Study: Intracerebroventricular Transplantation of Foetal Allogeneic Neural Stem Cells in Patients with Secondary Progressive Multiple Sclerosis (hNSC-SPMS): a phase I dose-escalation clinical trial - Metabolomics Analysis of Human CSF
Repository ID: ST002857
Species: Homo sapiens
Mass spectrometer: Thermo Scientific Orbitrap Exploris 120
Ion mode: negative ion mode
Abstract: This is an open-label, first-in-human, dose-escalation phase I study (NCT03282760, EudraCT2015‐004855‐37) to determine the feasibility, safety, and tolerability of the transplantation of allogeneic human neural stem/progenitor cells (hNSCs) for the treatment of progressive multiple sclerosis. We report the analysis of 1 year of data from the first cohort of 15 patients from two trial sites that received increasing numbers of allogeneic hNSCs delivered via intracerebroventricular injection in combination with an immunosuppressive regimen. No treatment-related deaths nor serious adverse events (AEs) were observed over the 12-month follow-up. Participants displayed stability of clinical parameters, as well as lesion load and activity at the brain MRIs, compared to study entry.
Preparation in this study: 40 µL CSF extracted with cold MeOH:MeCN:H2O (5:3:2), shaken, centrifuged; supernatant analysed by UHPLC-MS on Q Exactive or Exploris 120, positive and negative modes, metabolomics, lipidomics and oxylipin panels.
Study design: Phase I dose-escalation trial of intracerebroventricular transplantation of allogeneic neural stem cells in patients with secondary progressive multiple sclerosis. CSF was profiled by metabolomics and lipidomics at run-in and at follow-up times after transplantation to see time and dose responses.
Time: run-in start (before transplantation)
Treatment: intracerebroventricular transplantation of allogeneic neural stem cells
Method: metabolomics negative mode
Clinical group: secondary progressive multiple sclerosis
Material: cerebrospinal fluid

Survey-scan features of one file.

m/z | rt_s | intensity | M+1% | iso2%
112.9880 | 148 | 4.2e5 | - | -
633.0573 | 148 | 2.3e5 | - | -
66.0098 | 148 | 1.3e5 | - | -
146.0347 | 148 | 6.5e4 | - | -
299.2592 | 149 | 5.2e5 | 19 | -
275.0364 | 149 | 1.4e5 | - | -
551.3624 | 149 | 8.4e4 | - | -
160.9371 | 149 | 8.0e4 | - | -
427.0673 | 149 | 8.2e5 | - | -
659.0273 | 149 | 5.1e5 | 60 | 28
785.0538 | 149 | 3.9e5 | 61 | 56
857.0927 | 149 | 3.5e5 | - | -
317.0547 | 149 | 3.0e5 | - | -
929.1324 | 149 | 2.1e5 | 69 | -
326.1877 | 149 | 2.1e5 | - | -
775.2015 | 149 | 1.9e5 | 67 | -
943.1844 | 149 | 1.5e5 | - | -
430.1030 | 149 | 1.4e5 | - | -
669.2984 | 149 | 1.4e5 | - | -
361.1873 | 149 | 1.3e5 | - | -
115.0401 | 149 | 1.2e5 | - | -
451.1121 | 149 | 1.2e5 | - | -
405.3042 | 149 | 1.1e5 | - | -
118.9183 | 149 | 9.7e4 | - | -
179.0563 | 149 | 9.6e4 | - | -
945.1832 | 149 | 9.2e4 | - | -
701.5395 | 149 | 8.5e4 | - | -
897.1541 | 149 | 8.2e4 | - | -
678.5528 | 149 | 8.0e4 | - | -
881.0833 | 149 | 7.9e4 | - | -
450.0929 | 149 | 6.5e5 | 21 | 20
316.0568 | 149 | 4.3e5 | - | -
301.0409 | 149 | 2.3e5 | - | -
307.1944 | 149 | 2.2e5 | - | -
349.0551 | 149 | 2.0e5 | - | -
563.2485 | 149 | 1.2e5 | - | -
485.2712 | 149 | 1.1e5 | - | -
957.1523 | 149 | 9.2e4 | - | -
467.1234 | 149 | 9.2e4 | - | -
159.9425 | 149 | 8.5e4 | - | -
372.0654 | 149 | 8.0e4 | - | -
463.1132 | 149 | 3.0e5 | - | -
357.0682 | 149 | 2.2e5 | - | -
583.0831 | 149 | 2.2e5 | - | -
306.1966 | 149 | 1.9e5 | - | -
377.0215 | 149 | 9.7e4 | - | -
375.0246 | 150 | 3.4e5 | - | -
418.3442 | 150 | 1.4e5 | - | -
933.1281 | 150 | 1.2e5 | - | -
100.9336 | 150 | 7.4e4 | - | -
269.2122 | 150 | 1.6e5 | - | -
405.2861 | 150 | 9.2e4 | - | -
159.0663 | 150 | 8.0e4 | - | -
445.0848 | 150 | 5.6e5 | 41 | -
271.2278 | 150 | 3.8e5 | - | -
525.2013 | 150 | 3.7e5 | 38 | -
158.8709 | 150 | 1.0e5 | - | -
571.1114 | 150 | 9.8e4 | - | -
649.0523 | 150 | 9.7e4 | - | -
160.9374 | 150 | 9.6e4 | - | -
397.2544 | 150 | 8.9e4 | - | -
614.0760 | 150 | 8.1e4 | - | -
650.1251 | 150 | 7.7e4 | - | -
493.0696 | 151 | 6.9e5 | 30 | 18
510.0598 | 151 | 4.3e5 | 38 | 29
579.1248 | 151 | 3.9e5 | - | -
487.0342 | 151 | 2.7e5 | - | -
672.1494 | 151 | 2.4e5 | 47 | -
844.6074 | 151 | 1.3e5 | - | -
261.9846 | 151 | 1.0e5 | - | -
508.0311 | 151 | 9.1e4 | - | -
223.7983 | 151 | 7.6e4 | - | -
357.0137 | 151 | 1.1e6 | 22 | 14
559.0387 | 151 | 6.1e5 | 46 | -
451.0575 | 151 | 1.9e5 | - | -
723.1082 | 151 | 1.6e5 | 70 | 84
709.0562 | 151 | 1.3e5 | - | -
393.2961 | 151 | 1.0e5 | - | -
223.0824 | 151 | 8.6e4 | - | -
291.2001 | 151 | 8.6e4 | - | -
523.0974 | 151 | 7.5e4 | - | -
259.1191 | 151 | 2.5e5 | - | -
385.1460 | 151 | 1.4e5 | - | -
535.4129 | 151 | 1.2e5 | - | -
215.0328 | 151 | 9.8e4 | - | -
341.1740 | 151 | 1.4e6 | 10 | 34
555.4815 | 151 | 9.0e5 | 40 | -
263.2016 | 151 | 8.7e5 | - | -
597.0813 | 151 | 4.7e5 | - | -
633.0577 | 151 | 4.7e5 | 46 | 58
573.0910 | 151 | 3.8e5 | 52 | 62
669.1206 | 151 | 3.6e5 | 61 | 36
299.2017 | 151 | 3.5e5 | - | -
598.0812 | 151 | 3.4e5 | 57 | -
226.0073 | 151 | 3.1e5 | - | -
593.4971 | 151 | 3.0e5 | - | -
705.0971 | 151 | 2.9e5 | 49 | 59
537.1142 | 151 | 2.2e5 | 33 | -
633.4589 | 151 | 2.0e5 | - | -
580.1250 | 151 | 1.9e5 | 60 | -
307.1892 | 151 | 1.9e5 | - | -
600.1099 | 151 | 1.7e5 | 51 | -
699.5785 | 151 | 1.4e5 | - | -
256.2364 | 151 | 1.4e5 | - | -
277.1843 | 151 | 1.3e5 | - | -
352.2065 | 151 | 1.2e5 | - | -
156.9124 | 151 | 1.2e5 | - | -
217.8539 | 151 | 1.2e5 | - | -
674.1466 | 151 | 1.1e5 | - | -
537.3835 | 151 | 1.0e5 | - | -
474.3877 | 151 | 9.3e4 | - | -
565.1090 | 151 | 9.2e4 | - | -
732.1159 | 151 | 8.9e4 | - | -
367.2226 | 151 | 8.7e4 | - | -
433.0666 | 151 | 8.6e4 | - | -
419.1516 | 151 | 8.4e4 | - | -
670.3003 | 151 | 8.4e4 | - | -
513.0877 | 151 | 8.1e4 | - | -
119.9329 | 151 | 7.8e4 | - | -
793.1679 | 151 | 7.4e4 | - | -
205.1597 | 151 | 7.2e4 | - | -
241.0721 | 151 | 7.2e4 | - | -
214.8593 | 151 | 6.8e4 | - | -
161.9136 | 152 | 1.5e5 | - | -
281.2486 | 152 | 1.1e5 | - | -
471.2636 | 152 | 1.0e5 | - | -
284.2676 | 152 | 9.7e4 | - | -
145.0269 | 152 | 6.4e4 | - | -
149.0608 | 152 | 9.7e4 | - | -
809.0438 | 152 | 9.0e4 | - | -
194.9059 | 152 | 8.3e4 | - | -
393.1044 | 152 | 8.0e4 | - | -
84.9512 | 152 | 6.3e4 | - | -
495.3179 | 152 | 6.3e4 | - | -
128.9330 | 152 | 6.3e4 | - | -
312.1721 | 152 | 2.1e5 | - | -
224.8035 | 152 | 1.0e5 | - | -
944.1848 | 152 | 9.7e4 | - | -
143.0714 | 152 | 7.8e4 | - | -
376.0242 | 152 | 7.5e4 | - | -
347.2438 | 152 | 1.1e6 | 19 | -
595.1018 | 152 | 2.3e5 | 51 | -
677.5496 | 152 | 1.4e5 | - | -
227.2017 | 152 | 1.1e5 | - | -
462.1163 | 152 | 1.0e5 | - | -
277.0333 | 152 | 7.3e4 | - | -
427.1822 | 152 | 6.7e4 | - | -
575.0702 | 153 | 9.9e5 | 43 | 49
557.0595 | 153 | 9.4e5 | 37 | 58
659.0814 | 153 | 6.8e5 | 42 | 32
567.0883 | 153 | 6.4e5 | 48 | -
639.0307 | 153 | 5.4e5 | 31 | -
662.0558 | 153 | 4.9e5 | 57 | 48
602.0891 | 153 | 4.3e5 | 53 | 29
716.9962 | 153 | 1.8e5 | 63 | -
539.0934 | 153 | 1.3e5 | - | -
509.0101 | 153 | 1.3e5 | - | -
579.0695 | 153 | 1.2e5 | - | -
309.1742 | 153 | 1.2e5 | - | -
256.8463 | 153 | 8.9e4 | - | -
569.3287 | 153 | 8.2e4 | - | -
213.1860 | 153 | 1.2e6 | 14 | -
315.0578 | 153 | 4.6e5 | - | -
543.4815 | 153 | 3.8e5 | 36 | -
575.1747 | 153 | 2.5e5 | - | -
536.3809 | 153 | 2.2e5 | - | -
341.2697 | 153 | 1.9e5 | - | -
388.0969 | 153 | 1.5e5 | - | -
588.3418 | 153 | 1.5e5 | - | -
372.2939 | 153 | 1.0e5 | - | -
687.5782 | 153 | 9.1e4 | - | -
452.0403 | 153 | 8.7e4 | - | -
404.2927 | 153 | 8.0e4 | - | -
168.9893 | 153 | 7.5e4 | - | -
659.0271 | 153 | 3.7e5 | 48 | 44
112.9550 | 153 | 1.2e5 | - | -
118.9696 | 153 | 1.1e5 | - | -
142.0203 | 153 | 1.0e5 | - | -
597.0990 | 153 | 9.2e4 | - | -
673.0791 | 153 | 6.3e4 | - | -
649.0890 | 154 | 9.1e5 | - | -
510.0596 | 154 | 9.0e5 | 34 | 20
676.1078 | 154 | 2.8e5 | - | -
652.0868 | 154 | 2.5e5 | - | -
157.1235 | 154 | 1.0e5 | - | -
806.1046 | 154 | 8.8e4 | - | -
487.0341 | 154 | 5.4e5 | 21 | -
226.0072 | 154 | 3.6e5 | - | -
227.0045 | 154 | 2.8e5 | - | -
785.0533 | 154 | 2.7e5 | - | -
787.0515 | 154 | 2.2e5 | - | -
116.9724 | 154 | 1.7e5 | - | -
725.1051 | 154 | 1.6e5 | - | -
391.0194 | 154 | 1.4e6 | - | -
671.0447 | 154 | 7.5e5 | - | -
731.0666 | 154 | 2.4e5 | 65 | -
509.0649 | 154 | 2.3e5 | - | -
553.1092 | 154 | 9.6e5 | - | -
300.0258 | 154 | 7.6e5 | - | -
451.0406 | 154 | 5.3e5 | - | -
525.0771 | 154 | 3.3e5 | - | -
275.0543 | 154 | 3.2e5 | - | -
535.0984 | 154 | 2.3e5 | - | -
91.0211 | 155 | 1.2e6 | - | -
725.0869 | 155 | 1.2e6 | 50 | 81
150.0091 | 155 | 1.1e6 | - | -
226.0616 | 155 | 9.7e5 | - | -
74.9900 | 155 | 8.2e5 | - | -
285.0652 | 155 | 8.0e5 | - | -
359.0475 | 155 | 7.4e5 | - | -
126.9050 | 155 | 7.2e5 | - | -
211.0464 | 155 | 5.1e5 | - | -
299.0987 | 155 | 4.9e5 | - | -
473.3851 | 155 | 4.0e5 | - | -
301.0233 | 155 | 3.9e5 | - | -
163.0400 | 155 | 3.0e5 | - | -
375.0419 | 155 | 2.2e5 | - | -
611.3292 | 155 | 1.9e5 | - | -
92.9280 | 155 | 1.7e5 | - | -
227.0218 | 155 | 1.1e6 | - | -
325.1844 | 155 | 1.0e6 | - | -
339.1999 | 155 | 7.2e5 | - | -
74.9908 | 155 | 6.0e5 | - | -
519.3907 | 155 | 5.1e5 | - | -
248.5819 | 155 | 4.1e5 | - | -
433.0664 | 155 | 3.9e5 | - | -
821.1164 | 155 | 3.6e5 | - | -
449.2942 | 155 | 3.6e5 | - | -
611.3838 | 155 | 3.5e5 | 60 | -
454.2739 | 155 | 3.1e5 | - | -
585.5281 | 155 | 2.9e5 | - | -
93.0206 | 155 | 2.4e5 | - | -
93.0198 | 155 | 2.0e5 | - | -
954.1241 | 155 | 1.9e5 | - | -
869.1659 | 155 | 1.2e6 | 88 | 101
543.4814 | 155 | 8.3e5 | - | -
297.2435 | 155 | 6.9e5 | - | -
676.1078 | 155 | 6.2e5 | - | -
595.1014 | 155 | 6.0e5 | 51 | -
283.2643 | 155 | 5.4e5 | - | -
653.0854 | 155 | 4.0e5 | - | -
255.2330 | 156 | 8.5e5 | - | -
366.2685 | 156 | 7.7e5 | - | -
587.3393 | 156 | 5.2e5 | - | -
897.1845 | 156 | 3.3e5 | - | -
441.2629 | 156 | 2.8e5 | - | -
467.2322 | 156 | 2.8e5 | - | -
536.3806 | 156 | 2.6e5 | - | -
597.0806 | 156 | 2.1e5 | - | -
617.4823 | 156 | 1.9e5 | - | -
899.1827 | 156 | 1.7e5 | - | -
534.3538 | 156 | 1.6e5 | - | -
306.2010 | 156 | 1.3e5 | - | -
589.3361 | 156 | 1.9e5 | - | -
943.1845 | 156 | 1.1e5 | - | -
586.5317 | 156 | 1.1e5 | - | -
65.0145 | 156 | 5.4e5 | - | -
525.2014 | 156 | 2.4e5 | - | -
670.1754 | 156 | 8.7e4 | - | -
946.1824 | 156 | 8.7e4 | - | -
393.2960 | 156 | 8.6e4 | - | -
721.1466 | 157 | 1.7e5 | - | -
609.1534 | 157 | 1.3e5 | - | -
357.0503 | 157 | 1.0e5 | - | -
729.1783 | 157 | 8.0e4 | - | -
282.9951 | 157 | 6.8e4 | - | -
445.0848 | 157 | 1.3e6 | 32 | 21
513.0877 | 157 | 7.8e5 | 29 | 56
537.1321 | 157 | 4.6e5 | - | -
387.0607 | 157 | 3.0e5 | - | -
540.1064 | 157 | 1.9e5 | - | -
520.1033 | 157 | 1.3e5 | - | -
691.3985 | 157 | 1.1e5 | - | -
660.0274 | 157 | 1.1e5 | - | -
158.8709 | 157 | 6.6e4 | - | -
647.1097 | 157 | 1.4e6 | 51 | 61
357.0137 | 157 | 6.6e5 | 22 | -
674.1287 | 157 | 4.8e5 | 44 | -
655.4219 | 157 | 4.1e5 | 38 | -
600.1096 | 157 | 3.1e5 | - | -
601.1101 | 157 | 2.1e5 | - | -
659.0273 | 157 | 1.4e5 | - | -
785.0538 | 157 | 1.4e5 | 65 | 70
525.0775 | 157 | 1.3e5 | - | -
424.0736 | 157 | 1.3e5 | - | -
275.0364 | 157 | 9.6e4 | - | -
315.0817 | 157 | 9.3e4 | - | -
147.9466 | 157 | 7.4e4 | - | -
266.1513 | 157 | 6.9e4 | - | -
372.0647 | 157 | 8.4e5 | - | -
373.0627 | 157 | 7.6e5 | - | -
389.0765 | 157 | 6.9e5 | 16 | -
616.1047 | 157 | 6.9e5 | 42 | 27
298.0464 | 157 | 4.2e5 | - | -
315.0579 | 157 | 2.5e5 | - | -
719.1493 | 157 | 2.4e5 | - | -
167.0201 | 157 | 2.3e5 | - | -
425.0709 | 157 | 2.0e5 | - | -
671.0452 | 157 | 1.6e5 | - | -
377.0037 | 157 | 1.4e5 | - | -
298.0513 | 157 | 1.2e5 | - | -
391.2888 | 157 | 9.8e4 | - | -
535.0984 | 157 | 8.8e4 | - | -
723.1078 | 157 | 8.1e4 | - | -
509.2609 | 157 | 7.6e4 | - | -
140.9862 | 157 | 7.6e4 | - | -
119.9329 | 158 | 6.9e4 | - | -
391.0194 | 158 | 4.7e5 | 20 | 20
803.1064 | 158 | 4.6e5 | 63 | -
896.1545 | 158 | 4.3e5 | - | -
449.0436 | 158 | 4.0e5 | 40 | 29
553.1092 | 158 | 2.9e5 | 56 | -
509.0646 | 158 | 1.1e5 | - | -
731.0480 | 158 | 1.0e5 | - | -
545.0623 | 158 | 7.8e4 | - | -
536.0992 | 158 | 6.9e4 | - | -
725.0871 | 158 | 1.3e6 | 71 | 74
893.1560 | 158 | 1.1e6 | - | -
671.2677 | 158 | 3.9e5 | 33 | -
68.9958 | 158 | 3.7e5 | - | -
676.1081 | 158 | 3.6e5 | - | -
595.1017 | 158 | 3.5e5 | 51 | 39
653.0842 | 158 | 2.9e5 | 30 | -
681.2964 | 158 | 2.7e5 | - | -
677.1081 | 158 | 2.6e5 | 45 | -
752.1061 | 158 | 2.3e5 | - | -
467.1235 | 158 | 1.5e5 | - | -
433.0120 | 158 | 1.4e5 | - | -
403.3247 | 158 | 9.7e4 | - | -
451.0225 | 158 | 9.7e4 | - | -
110.9758 | 158 | 8.7e4 | - | -
100.9336 | 158 | 8.0e4 | - | -
318.9800 | 158 | 7.2e4 | - | -
753.2263 | 158 | 3.0e5 | - | -
613.0756 | 158 | 2.5e5 | 39 | 30
649.0527 | 158 | 2.2e5 | - | -
650.0529 | 158 | 1.5e5 | - | -
651.0497 | 158 | 1.2e5 | - | -
537.1142 | 158 | 1.1e5 | - | -
239.2016 | 159 | 8.8e5 | - | -
895.1547 | 159 | 7.8e5 | - | -
240.2050 | 159 | 2.9e5 | - | -
897.1528 | 159 | 2.4e5 | - | -
569.4972 | 159 | 2.3e5 | - | -
957.1520 | 159 | 1.2e5 | 75 | -
647.1097 | 159 | 1.2e6 | 54 | 58
789.1446 | 159 | 7.6e5 | 68 | 64
861.0747 | 159 | 5.4e5 | 86 | 61
805.1049 | 159 | 2.3e5 | - | -
136.8618 | 159 | 1.3e5 | - | -
611.1333 | 159 | 1.1e5 | - | -
674.1285 | 159 | 5.3e5 | 44 | 32
929.1328 | 159 | 3.9e5 | 80 | 104
299.0441 | 159 | 3.6e5 | - | -
315.0578 | 159 | 3.6e5 | - | -
819.1365 | 159 | 2.6e5 | - | -
161.0456 | 159 | 1.9e5 | - | -
657.1385 | 159 | 1.9e5 | - | -
387.2753 | 159 | 1.4e5 | - | -
80.0016 | 159 | 7.7e4 | - | -
731.0849 | 159 | 7.4e4 | - | -
894.1565 | 160 | 9.2e5 | - | -
537.1321 | 160 | 7.0e5 | 34 | 20
749.1336 | 160 | 1.5e5 | - | -
225.0076 | 160 | 1.4e5 | - | -
786.1445 | 160 | 1.1e5 | 56 | -
786.1091 | 160 | 1.1e5 | - | -
157.0870 | 160 | 9.5e4 | - | -
291.2000 | 160 | 7.2e4 | - | -
725.0870 | 160 | 1.1e6 | 60 | 66
752.1059 | 160 | 2.9e5 | - | -
509.0100 | 160 | 9.9e4 | - | -
194.9059 | 160 | 6.9e4 | - | -
375.2753 | 160 | 6.8e5 | - | -
513.0877 | 160 | 4.0e5 | 29 | 53
477.1111 | 160 | 2.1e5 | - | -
351.2305 | 160 | 1.8e5 | - | -
789.0346 | 161 | 4.3e5 | - | -
791.0336 | 161 | 2.0e5 | - | -
383.1566 | 161 | 9.5e4 | - | -
659.0271 | 161 | 6.4e5 | 53 | 43
521.1371 | 161 | 6.0e5 | 41 | -
593.1768 | 161 | 4.5e5 | 48 | 33
94.9807 | 161 | 3.5e5 | - | -
444.2454 | 161 | 2.7e5 | - | -
428.3381 | 161 | 2.6e5 | - | -
753.1045 | 161 | 2.6e5 | - | -
463.3277 | 161 | 2.0e5 | - | -
156.9447 | 161 | 1.9e5 | - | -
749.0775 | 161 | 1.8e5 | 75 | 67
277.0514 | 161 | 1.7e5 | - | -
365.0882 | 161 | 1.6e5 | - | -
92.9280 | 161 | 1.5e5 | - | -
179.0562 | 161 | 1.3e5 | - | -
410.9953 | 161 | 1.3e5 | - | -
612.3859 | 161 | 1.2e5 | - | -
403.2886 | 161 | 1.2e5 | - | -
171.1391 | 161 | 1.2e5 | - | -
549.2899 | 161 | 1.0e5 | - | -
735.0633 | 161 | 9.7e4 | - | -
